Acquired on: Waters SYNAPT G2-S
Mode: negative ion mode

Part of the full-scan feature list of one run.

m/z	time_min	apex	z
904.521	9.18	8.4e2	-
627.358	9.18	8.0e2	-
901.544	9.18	5.8e2	-
1087.775	9.18	4.6e2	-
681.323	9.20	3.8e3	-
566.248	9.20	3.8e3	-
562.313	9.20	3.3e3	-
301.217	9.20	2.4e3	-
665.291	9.20	9.9e2	-
780.556	9.20	6.6e2	-
699.333	9.22	1.9e3	1
117.929	9.22	1.3e3	-
515.275	9.22	1.2e3	-
309.207	9.22	1.0e3	-
930.594	9.22	9.7e2	-
836.540	9.22	5.3e2	-
970.502	9.22	5.2e2	-
1037.756	9.23	2.0e3	-
774.525	9.23	1.9e3	1
529.305	9.23	1.6e3	-
770.377	9.23	6.5e2	-
879.503	9.23	6.1e2	-
820.575	9.23	5.5e2	-
818.537	9.23	5.4e2	-
323.189	9.25	2.3e3	-
682.326	9.25	1.3e3	-
495.276	9.25	7.7e2	-
335.188	9.25	7.6e2	-
455.185	9.25	6.9e2	-
293.086	9.27	3.5e3	1
900.501	9.27	1.7e3	1
721.396	9.27	1.4e3	-
877.504	9.27	1.4e3	-
479.281	9.27	1.1e3	-
871.408	9.27	5.1e2	-
531.283	9.28	3.7e3	-
453.268	9.28	3.4e3	-
881.596	9.28	2.7e3	-
1175.853	9.28	2.5e3	-
349.304	9.28	2.5e3	-
